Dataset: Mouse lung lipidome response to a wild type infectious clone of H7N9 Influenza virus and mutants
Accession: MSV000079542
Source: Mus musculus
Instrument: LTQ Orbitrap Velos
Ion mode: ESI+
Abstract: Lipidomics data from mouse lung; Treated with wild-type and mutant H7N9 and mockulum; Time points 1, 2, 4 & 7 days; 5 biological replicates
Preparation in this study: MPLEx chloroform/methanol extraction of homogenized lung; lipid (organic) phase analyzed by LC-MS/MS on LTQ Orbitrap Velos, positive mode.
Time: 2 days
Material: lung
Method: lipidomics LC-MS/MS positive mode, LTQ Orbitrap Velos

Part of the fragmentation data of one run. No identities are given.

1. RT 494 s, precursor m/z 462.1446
(147.1159,5); (239.0452,1); (275.0065,35); (351.0374,32); (407.0998,100); (428.2328,1)

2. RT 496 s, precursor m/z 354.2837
(103.0449,100); (175.0346,71); (267.1060,1); (291.2043,2); (296.1939,1); (309.2433,7); (318.2155,1); (336.2502,8); (337.2191,40)

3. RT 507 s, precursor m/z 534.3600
(431.3193,3); (432.2926,11); (433.2776,18); (487.3307,2); (488.3996,40); (489.3556,100)

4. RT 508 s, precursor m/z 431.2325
(98.9837,35); (208.9516,8); (210.9492,3); (263.0451,11); (319.1078,62); (343.0146,3); (361.0251,2); (375.1702,100); (395.2922,2); (431.2286,2)

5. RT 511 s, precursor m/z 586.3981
(431.3215,13); (487.2869,100); (488.1134,7); (505.4515,9); (523.3489,12); (526.3776,19); (541.4152,13); (545.3199,10); (568.4029,21); (569.4567,20)

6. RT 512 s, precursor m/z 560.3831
(179.0434,11); (184.0509,13); (417.2785,16); (479.3122,19); (487.4127,60); (497.3047,40); (515.3477,29); (525.3813,9); (542.4250,100); (543.2850,38)

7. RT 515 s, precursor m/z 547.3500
(341.0604,13); (362.3383,13); (371.2454,13); (487.3216,38); (488.2969,17); (489.3388,14); (502.2502,100); (515.2865,57); (529.2946,46); (530.3612,82)

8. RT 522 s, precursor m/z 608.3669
(266.2496,26); (509.4613,26); (510.4486,77); (527.3884,25); (553.2172,26); (563.3248,100); (567.2928,26); (590.4683,85); (591.5178,76); (599.8660,25)

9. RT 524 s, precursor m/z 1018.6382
(531.3597,72); (532.3591,100); (713.8320,19); (871.5389,36); (878.5902,59); (897.6394,17); (931.6289,27); (933.6272,26); (959.6586,18); (1000.6602,17)

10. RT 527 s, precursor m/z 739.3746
(275.1411,21); (291.1185,21); (531.2908,46); (535.9280,37); (545.4424,29); (554.5488,100); (641.6321,37); (681.2134,26); (721.5657,62); (722.6107,57)

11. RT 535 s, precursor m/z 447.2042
(95.0253,1); (161.0715,1); (165.0302,11); (241.0612,4); (273.2206,1); (297.1236,8); (335.0785,1); (353.1859,53); (391.1412,26); (447.2036,100)

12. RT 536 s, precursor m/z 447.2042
(141.0836,8); (289.2355,12); (297.0676,3); (307.1402,6); (311.3167,3); (335.0985,3); (353.2049,57); (391.1765,100); (429.2439,4); (431.1959,14)

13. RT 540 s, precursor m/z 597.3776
(497.7016,21); (517.0258,26); (523.3629,21); (534.5206,24); (539.4407,20); (541.5604,39); (542.3572,20); (552.3604,41); (579.2791,100); (580.3843,29)

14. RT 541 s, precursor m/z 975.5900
(375.2450,43); (376.3569,47); (377.2059,17); (431.2189,27); (432.3046,46); (433.4700,12); (487.4395,48); (488.2735,100); (489.3770,39); (957.5765,11)

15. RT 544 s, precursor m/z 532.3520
(319.1076,5); (375.1702,100); (431.2323,78); (487.2946,27); (532.3529,4)

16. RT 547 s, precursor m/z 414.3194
(144.9765,12); (193.0638,15); (211.1028,36); (217.0822,12); (235.2515,7); (337.3062,9); (351.2827,7); (355.3260,26); (369.1655,100); (397.2626,9)

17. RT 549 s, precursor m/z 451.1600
(314.3225,4); (315.3740,4); (331.0872,5); (377.2177,5); (387.2275,62); (395.1099,100); (395.9206,4); (432.5163,3); (433.1894,56); (434.2047,2)

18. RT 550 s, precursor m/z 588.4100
(489.3342,22); (490.3920,19); (507.2951,18); (525.3759,39); (530.3887,22); (531.3612,28); (543.4183,63); (552.2488,21); (570.3553,100); (571.4066,27)

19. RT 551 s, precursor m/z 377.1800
(117.0093,2); (119.0849,4); (263.0450,5); (264.0483,18); (265.0507,25); (319.1072,4); (320.1110,40); (321.0246,1); (321.1134,100); (377.1765,92)

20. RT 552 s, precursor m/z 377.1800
(264.1625,3); (265.1028,2); (289.2788,2); (314.3286,1); (319.1115,5); (320.0997,43); (321.1305,100); (322.1213,2); (331.3396,2); (359.2630,8)

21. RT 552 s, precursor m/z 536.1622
(149.0440,56); (221.0830,12); (223.0618,10); (281.0496,75); (299.0602,100); (341.0173,10); (344.9740,21); (359.0267,14); (378.1799,11); (415.0340,44)

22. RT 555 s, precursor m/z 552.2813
(331.1285,6); (369.1785,1); (377.0892,2); (387.1909,18); (395.0995,26); (433.1512,13); (451.1616,100)

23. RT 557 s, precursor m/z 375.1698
(263.0453,50); (319.1078,100); (375.1702,51)

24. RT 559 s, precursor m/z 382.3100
(91.1157,6); (103.0748,100); (139.8893,5); (175.1301,8); (337.1013,6)

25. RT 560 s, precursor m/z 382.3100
(103.0582,100); (175.0578,47); (284.0097,4); (319.1241,11); (322.1644,10); (326.2352,8); (337.2229,47); (347.1444,6); (364.1737,45); (365.3191,61)

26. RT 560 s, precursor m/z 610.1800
(149.0439,22); (221.0829,37); (239.0932,16); (281.0496,20); (285.0079,50); (299.0601,22); (355.0677,100); (400.9823,13); (415.0337,8); (418.9930,9)

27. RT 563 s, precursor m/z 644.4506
(465.3686,19); (487.3954,14); (581.2863,26); (585.4193,20); (586.4400,27); (599.3331,36); (600.3984,16); (626.7272,49); (627.4211,100); (635.5143,16)

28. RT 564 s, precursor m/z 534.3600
(165.7973,4); (375.1695,19); (376.1736,84); (377.1765,98); (431.2260,6); (432.2362,39); (433.2386,100); (488.2958,5); (489.3010,40); (534.3638,6)

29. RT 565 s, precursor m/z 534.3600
(431.2690,3); (432.2679,13); (433.2534,18); (487.4612,4); (488.3808,48); (489.3116,100); (490.0626,5)

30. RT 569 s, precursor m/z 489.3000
(263.0505,3); (319.1067,8); (320.1112,21); (321.1137,23); (375.1708,10); (376.1735,67); (377.1765,100); (425.9787,2); (432.2385,3); (433.2389,10)

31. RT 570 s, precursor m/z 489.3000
(376.1631,8); (377.2035,13); (431.3698,3); (432.2527,29); (433.2402,100); (433.8611,6); (471.2762,2)

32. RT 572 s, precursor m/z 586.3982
(431.2274,25); (487.2569,100); (488.4801,6); (505.3085,7); (523.2628,20); (526.3208,17); (528.7239,6); (541.6080,6); (568.5457,18); (569.4281,25)

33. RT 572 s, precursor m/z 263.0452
(113.1201,11); (123.0656,11); (163.1443,11); (167.1314,11); (189.2109,16); (205.2328,16); (207.0793,12); (244.1314,11); (245.1746,100); (246.0857,13)

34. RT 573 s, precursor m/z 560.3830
(342.2178,17); (343.1420,16); (461.3202,61); (487.3500,100); (497.3130,39); (502.3082,18); (504.1917,19); (515.3859,45); (542.3420,86); (543.3169,93)

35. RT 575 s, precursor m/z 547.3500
(362.3418,28); (487.4141,28); (488.3434,15); (489.3522,17); (502.2864,87); (515.2782,22); (529.3777,54); (530.4023,100); (538.5990,41); (539.3746,6)

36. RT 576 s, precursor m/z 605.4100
(247.1291,2); (265.2836,4); (267.2937,2); (542.4049,1); (545.4386,3); (546.3872,18); (547.3405,100); (548.2386,3); (587.5204,3); (588.3672,1)

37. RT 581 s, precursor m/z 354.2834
(103.0550,100); (175.1039,73); (266.9974,2); (296.3047,1); (309.2288,5); (319.2592,1); (337.2585,34)

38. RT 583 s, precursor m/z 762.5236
(109.1007,11); (149.0463,8); (184.0721,100); (186.9344,7); (245.7346,6); (254.7812,7); (264.0807,8); (292.8342,8); (577.5218,13); (584.0701,6)

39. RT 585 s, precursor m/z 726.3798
(364.1251,53); (428.8119,45); (541.6666,39); (628.5352,57); (639.5447,41); (668.3097,52); (683.8435,31); (688.2992,37); (690.3745,32); (708.3518,100)

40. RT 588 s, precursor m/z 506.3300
(353.1846,8); (375.1664,12); (376.1727,51); (377.1756,69); (431.2276,4); (432.2355,30); (433.2376,100); (461.2182,98); (489.2993,54); (489.5475,4)

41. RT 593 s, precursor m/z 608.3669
(423.3864,30); (503.0798,25); (506.8551,21); (510.5687,25); (545.3929,28); (546.7665,25); (563.3405,34); (578.1896,16); (590.4069,58); (591.4235,100)

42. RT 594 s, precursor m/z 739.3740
(253.0926,29); (439.3818,19); (545.3737,21); (554.2745,100); (641.6259,67); (681.3472,40); (683.2369,20); (695.3501,23); (721.5016,41); (722.5731,65)

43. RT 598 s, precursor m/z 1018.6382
(531.4606,63); (532.2866,100); (601.5341,20); (878.5833,92); (880.4366,26); (897.4585,19); (931.5876,50); (939.4747,21); (976.6698,23); (1000.8162,41)

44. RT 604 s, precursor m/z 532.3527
(319.1081,4); (375.1700,100); (431.2324,79); (487.2943,28); (532.3519,6)

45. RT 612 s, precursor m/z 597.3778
(454.3629,21); (499.4677,18); (509.2379,18); (516.3366,21); (537.4578,19); (552.3676,87); (562.2916,26); (579.4041,100); (580.2112,39); (588.7601,17)

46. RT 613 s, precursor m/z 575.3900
(432.2057,15); (487.4768,29); (488.3931,73); (490.4247,23); (515.1937,13); (519.2520,14); (530.4883,100); (533.2751,14); (557.3923,29); (558.3444,23)

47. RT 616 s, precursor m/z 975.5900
(375.1718,74); (376.2238,50); (377.1506,23); (431.2225,35); (432.2547,45); (433.2156,28); (487.3864,53); (488.3648,100); (489.3719,56); (931.3475,10)

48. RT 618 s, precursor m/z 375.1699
(263.0453,50); (319.1078,100); (375.1702,53)

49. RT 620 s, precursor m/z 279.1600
(148.9730,34); (165.1441,4); (167.0642,6); (204.1140,3); (205.0307,100); (223.1407,3); (237.1426,4); (243.2265,9); (247.2281,3); (261.1661,25)

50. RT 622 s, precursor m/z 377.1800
(264.1151,2); (264.9910,3); (319.1933,6); (320.1000,51); (321.1134,100); (322.0026,4); (331.2504,2); (341.3198,3); (359.1939,12); (360.0590,3)

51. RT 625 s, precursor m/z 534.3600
(195.0010,9); (222.0110,5); (375.1714,12); (376.1736,76); (377.1765,100); (431.2298,8); (432.2364,41); (433.2383,100); (488.2947,4); (489.3009,46)

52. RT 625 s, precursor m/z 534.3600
(431.3146,2); (432.2386,11); (433.2492,20); (487.4803,3); (488.3630,34); (489.3031,100); (489.9314,4)

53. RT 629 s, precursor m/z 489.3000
(99.1115,5); (319.1046,9); (320.1107,17); (321.1117,19); (329.0683,6); (375.1703,10); (376.1728,66); (377.1762,100); (422.7978,6); (433.2416,10)

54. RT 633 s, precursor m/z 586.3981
(201.1600,7); (431.3334,11); (435.4167,8); (487.3326,40); (512.5063,7); (523.3146,18); (526.2129,18); (541.4288,13); (568.3440,32); (569.4154,100)

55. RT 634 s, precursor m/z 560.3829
(375.3093,21); (479.3382,20); (486.3859,20); (487.3005,23); (497.3514,62); (500.2550,30); (515.3907,68); (539.0823,20); (542.2763,100); (543.3801,55)

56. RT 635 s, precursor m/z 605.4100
(135.1456,2); (265.1984,21); (267.2419,5); (321.3284,4); (507.5108,3); (531.5763,3); (546.4095,18); (547.4469,100); (587.4246,9); (588.4529,5)

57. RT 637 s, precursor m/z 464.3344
(145.0558,19); (158.9865,14); (217.1766,28); (243.1614,69); (387.2601,28); (408.2166,23); (419.2645,51); (433.1829,23); (446.2642,47); (447.1080,100)

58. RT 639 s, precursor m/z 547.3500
(362.3120,21); (442.2713,7); (455.2039,24); (484.3588,7); (489.4672,5); (501.4084,4); (502.3172,37); (515.1607,8); (529.2843,57); (530.3596,100)

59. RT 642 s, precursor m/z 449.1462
(242.9505,8); (285.1199,2); (313.2534,15); (336.9660,3); (393.1022,100); (394.1029,2); (403.3363,2); (404.1901,12); (417.1252,2); (431.3027,3)

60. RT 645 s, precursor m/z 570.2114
(293.2734,7); (311.3062,9); (385.2654,66); (449.2416,22); (465.3412,11); (489.4288,8); (507.4562,12); (525.3731,16); (552.3109,100); (553.3871,75)

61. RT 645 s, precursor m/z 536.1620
(149.0440,75); (167.0544,16); (221.0829,14); (225.0415,10); (281.0495,80); (299.0601,100); (326.9641,11); (344.9743,37); (359.0266,13); (415.0345,19)

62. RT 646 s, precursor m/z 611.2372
(149.0439,23); (221.0828,30); (222.0833,16); (239.0929,15); (285.0077,33); (286.0085,23); (299.0598,21); (355.0677,79); (356.0683,100); (401.9823,14)

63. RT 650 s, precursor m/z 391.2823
(71.0954,13); (113.0944,34); (148.9741,100); (166.9808,21); (260.9622,22); (279.1062,96); (328.3202,2); (333.2721,2); (346.4196,3); (373.3064,8)

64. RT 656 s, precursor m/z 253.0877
(59.0330,28); (177.1221,6); (181.1560,7); (193.0575,15); (195.0536,46); (197.1461,13); (207.2372,22); (211.0219,42); (217.2503,21); (235.1778,100)

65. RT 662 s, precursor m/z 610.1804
(149.0439,18); (221.0828,33); (239.0934,14); (281.0494,17); (285.0078,37); (299.0599,19); (355.0676,100); (400.9825,12); (415.0340,8); (418.9928,10)

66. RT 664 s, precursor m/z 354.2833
(103.0566,100); (175.0698,68); (175.7852,2); (291.3122,2); (296.2625,1); (309.3040,6); (310.2353,2); (319.2646,2); (336.3805,10); (337.2190,33)

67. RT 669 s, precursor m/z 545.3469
(320.3431,23); (447.2862,26); (482.3554,79); (487.2071,27); (488.0870,23); (500.3904,49); (510.4605,26); (526.7302,51); (527.4481,100); (528.3005,39)

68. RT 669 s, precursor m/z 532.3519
(176.9914,10); (195.0015,29); (319.1096,3); (339.2871,11); (375.1702,49); (376.1732,100); (431.2323,21); (432.2357,90); (441.2338,6); (488.2972,37)

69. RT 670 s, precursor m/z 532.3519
(194.9157,2); (267.1383,2); (376.1552,1); (431.2080,6); (432.2178,20); (441.2335,1); (487.3895,12); (488.3027,100); (488.9353,5); (515.2798,3)

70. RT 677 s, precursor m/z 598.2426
(393.0728,4); (449.1303,100); (450.2896,2); (479.2690,2); (494.1628,37); (497.1617,3); (535.4701,3); (552.1069,2); (553.2079,23); (580.4906,4)

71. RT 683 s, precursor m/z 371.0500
(129.0101,26); (147.0075,26); (195.0428,19); (241.1737,25); (259.1918,72); (268.3203,11); (311.1680,23); (329.0208,100); (353.1499,47); (355.1019,42)

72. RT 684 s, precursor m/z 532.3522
(319.1084,4); (375.1702,100); (431.2324,77); (487.2946,28); (532.3516,5)

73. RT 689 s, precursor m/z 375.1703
(263.0453,49); (319.1077,100); (375.1701,52)

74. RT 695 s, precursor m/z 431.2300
(98.9837,100); (208.9516,39); (210.9487,20); (311.2920,4); (318.9195,2); (319.1076,31); (320.9186,8); (343.0141,8); (361.0237,14); (375.1700,93)

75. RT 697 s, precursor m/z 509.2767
(449.1245,2); (451.3948,2); (453.1828,23); (454.2317,7); (463.3877,1); (464.2692,4); (491.2112,8); (492.1458,2); (500.9501,1); (509.2698,100)

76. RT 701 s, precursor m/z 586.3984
(431.2027,22); (481.3109,10); (487.2841,100); (488.3213,9); (505.3255,23); (523.4998,23); (526.2974,28); (541.4009,35); (568.4512,33); (569.5329,60)

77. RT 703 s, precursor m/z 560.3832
(221.9433,7); (321.3284,7); (403.2510,22); (459.4093,8); (497.2808,11); (515.4389,100); (525.5280,6); (542.3599,16); (543.4840,30); (560.3896,5)

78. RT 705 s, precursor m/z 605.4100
(247.2229,1); (265.2024,7); (267.3321,2); (321.2268,1); (545.5212,2); (546.3932,21); (547.3586,100); (560.4466,2); (587.3135,2); (588.4832,2)

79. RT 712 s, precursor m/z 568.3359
(183.9832,94); (496.8618,2); (509.3812,1); (510.3067,11); (523.4127,1); (550.3597,100); (551.2198,3); (559.9992,3)

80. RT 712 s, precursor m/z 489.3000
(228.9115,2); (319.1075,6); (320.1112,14); (321.1140,12); (375.1688,12); (376.1733,60); (377.1762,100); (432.2300,4); (433.2389,15); (486.3897,2)

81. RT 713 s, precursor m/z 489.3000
(375.1780,1); (376.1574,7); (377.1854,12); (431.3375,2); (432.3050,33); (433.2098,100); (433.8550,5); (472.2957,1)

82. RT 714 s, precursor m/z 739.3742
(369.4189,18); (455.2773,31); (552.6360,17); (554.5936,82); (600.3207,20); (641.6313,53); (679.3916,25); (681.4419,30); (683.2040,29); (721.3523,100)

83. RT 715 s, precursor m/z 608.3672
(470.6652,23); (503.2392,46); (508.5901,35); (510.4841,41); (533.5817,32); (549.3380,28); (563.3750,28); (567.3234,26); (590.1735,47); (591.3701,100)

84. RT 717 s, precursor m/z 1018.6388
(531.2117,86); (532.3367,100); (533.2776,3); (585.5470,13); (771.0964,4); (879.7600,3); (894.7462,6); (920.9531,3); (926.8119,7); (931.8087,3)

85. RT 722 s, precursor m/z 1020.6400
(373.1111,30); (418.0387,32); (532.2876,43); (533.3611,100); (669.5696,34); (963.3704,37); (965.8119,30); (975.5770,30); (984.8407,25); (1003.0588,78)

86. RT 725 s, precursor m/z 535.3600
(321.1170,8); (375.1501,4); (376.1738,31); (377.1758,100); (378.1785,89); (432.2353,7); (433.2384,41); (434.2411,69); (490.3032,20); (519.7734,4)

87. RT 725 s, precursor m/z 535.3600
(432.2646,3); (433.2440,13); (434.2407,15); (488.4261,5); (489.3390,39); (490.2935,100); (490.9373,4)

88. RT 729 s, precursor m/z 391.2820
(113.0894,36); (148.9452,91); (166.9334,18); (261.0324,25); (279.1018,100); (280.0937,1); (328.2455,2); (335.1396,10); (373.2598,6); (374.3450,2)

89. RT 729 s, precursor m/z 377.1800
(117.0094,3); (119.0849,3); (147.0198,2); (263.0451,5); (264.0486,14); (265.0506,18); (319.1073,5); (320.1111,39); (321.1135,85); (377.1769,100)

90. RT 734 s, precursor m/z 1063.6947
(508.4650,22); (516.4069,100); (699.7447,18); (881.9680,30); (933.6012,19); (993.0670,23); (1002.7675,19); (1003.5736,17); (1018.1595,16); (1045.4039,23)

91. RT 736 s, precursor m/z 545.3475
(184.0144,96); (185.0949,23); (185.9094,1); (404.3166,2); (430.3472,1); (448.5496,1); (526.4478,10); (527.3889,100); (528.5809,5)

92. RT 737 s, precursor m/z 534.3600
(104.1063,6); (320.1126,5); (321.1105,4); (375.1710,17); (376.1733,76); (377.1763,100); (432.2363,24); (433.2384,56); (475.2399,12); (489.3007,15)

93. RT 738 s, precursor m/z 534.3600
(431.3228,2); (432.2897,7); (433.2725,18); (475.3363,2); (488.3507,17); (489.3268,100); (516.3981,2); (517.3303,1)

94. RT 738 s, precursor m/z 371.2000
(101.0594,5); (116.9676,3); (159.0199,19); (165.0303,2); (195.0350,20); (211.0509,2); (215.0820,28); (268.9483,2); (310.9956,2); (371.1965,100)

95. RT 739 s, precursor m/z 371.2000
(158.9690,48); (164.9842,8); (210.9936,7); (215.0120,100); (259.1333,17); (315.1121,7); (328.9921,26); (353.2484,9); (355.0542,8); (371.1962,7)

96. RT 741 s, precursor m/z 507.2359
(104.1059,43); (115.0966,33); (146.9808,87); (155.0090,57); (184.0720,100); (195.0007,67); (275.7992,32); (297.1251,86); (389.1881,39); (466.1831,34)

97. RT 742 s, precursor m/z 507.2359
(195.1018,18); (383.3195,21); (384.1803,19); (421.3315,27); (447.1807,12); (450.2323,14); (463.2270,100); (489.4044,28); (490.3577,39); (491.3037,17)

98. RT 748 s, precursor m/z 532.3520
(319.1076,5); (375.1702,100); (431.2324,80); (487.2946,27); (532.3525,5)

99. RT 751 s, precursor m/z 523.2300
(104.1071,4); (157.1031,3); (184.0722,100); (185.0759,30); (186.0766,17); (206.0309,3); (259.3038,3); (387.1898,3); (431.1915,3); (465.1787,3)

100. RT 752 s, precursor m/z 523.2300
(184.0152,91); (185.0421,27); (186.0032,15); (450.1929,11); (465.1911,64); (467.3103,12); (478.4178,8); (481.2651,8); (504.3495,100); (505.3446,44)

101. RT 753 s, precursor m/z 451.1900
(117.0093,100); (118.0127,29); (147.0196,45); (148.0232,22); (165.0302,32); (243.0166,81); (244.0202,66); (245.0211,82); (419.1622,42); (451.1909,30)

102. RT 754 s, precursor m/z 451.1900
(146.9791,10); (147.9504,4); (242.9597,83); (243.9485,78); (244.9542,100); (314.3085,12); (315.2732,5); (418.2172,5); (419.1189,64); (433.2254,6)

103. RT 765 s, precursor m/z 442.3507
(144.9780,32); (221.2109,26); (239.1226,71); (245.2186,19); (263.2492,16); (271.1269,14); (379.3312,22); (383.2688,57); (397.2832,100); (424.2404,21)

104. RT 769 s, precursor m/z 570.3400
(184.0272,12); (184.9988,5); (186.0043,3); (385.2640,5); (509.2608,20); (512.1395,2); (525.2945,4); (550.4428,3); (552.3603,100); (553.4360,13)

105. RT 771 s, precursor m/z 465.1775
(331.1514,3); (377.0646,2); (387.1955,71); (387.8506,3); (409.1148,31); (432.2962,1); (433.1707,100); (433.8177,8); (447.3615,2); (448.2068,2)

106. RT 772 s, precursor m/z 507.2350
(267.3287,31); (281.0146,21); (383.2329,51); (415.0106,83); (443.4393,28); (449.3680,72); (461.4014,20); (476.1429,18); (488.2600,19); (489.3534,100)

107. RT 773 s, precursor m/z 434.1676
(98.9836,48); (117.0095,70); (147.0198,33); (321.0284,40); (322.0314,45); (332.1297,21); (333.1352,46); (377.0896,87); (378.0928,100); (389.1966,34)

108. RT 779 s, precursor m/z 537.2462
(149.0440,88); (184.0719,36); (281.0495,73); (282.0500,77); (299.0600,91); (300.0602,100); (345.9753,27); (360.0274,18); (415.0351,19); (416.0347,74)

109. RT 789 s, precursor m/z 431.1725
(215.1347,11); (241.1653,13); (271.1859,32); (279.1249,16); (318.9536,32); (320.9458,32); (335.1864,95); (343.0636,8); (353.2046,8); (375.1148,100)

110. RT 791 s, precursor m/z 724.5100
(90.0625,18); (121.0640,22); (133.0850,100); (134.0882,28); (147.0795,17); (247.2038,36); (248.2072,37); (291.2299,35); (292.2336,43); (293.2365,25)

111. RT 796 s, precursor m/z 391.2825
(113.0609,33); (148.9516,97); (167.0099,21); (260.9154,24); (279.0797,100); (327.9559,2); (333.1672,2); (346.2101,2); (373.2703,9); (374.2503,2)

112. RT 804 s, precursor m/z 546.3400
(104.1065,53); (105.1098,15); (133.0850,3); (167.9788,7); (184.0721,100); (185.0759,35); (186.0765,26); (485.2010,20); (528.3325,8); (546.3419,13)

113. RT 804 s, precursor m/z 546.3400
(184.0172,22); (184.9986,8); (185.9864,4); (403.2003,2); (485.2310,11); (526.3754,3); (527.3901,43); (528.3696,100); (529.3699,86); (530.0699,4)

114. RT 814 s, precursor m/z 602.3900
(504.4395,9); (521.6595,9); (539.4193,19); (542.3651,80); (543.3404,16); (544.4874,100); (557.3090,12); (567.3775,13); (584.3664,71); (585.5254,40)

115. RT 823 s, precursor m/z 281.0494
(151.1172,4); (169.0354,4); (207.2240,4); (221.2351,5); (235.2907,13); (245.2097,30); (253.2357,3); (262.2804,6); (263.2082,100); (264.2762,13)

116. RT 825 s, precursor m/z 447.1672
(215.0942,9); (223.0070,9); (241.0875,6); (258.9533,15); (271.1815,19); (279.1056,23); (289.1242,7); (335.1252,100); (391.1127,91); (431.1010,12)

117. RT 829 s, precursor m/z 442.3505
(145.0326,13); (239.2404,24); (245.2547,8); (270.2603,11); (271.1644,25); (379.2910,16); (383.3420,22); (397.3191,100); (424.3580,20); (425.3896,13)

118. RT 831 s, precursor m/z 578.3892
(237.2373,13); (265.2847,13); (415.0785,15); (473.2129,16); (515.4834,23); (519.3572,15); (520.4191,100); (533.3958,28); (560.3665,59); (561.3160,39)
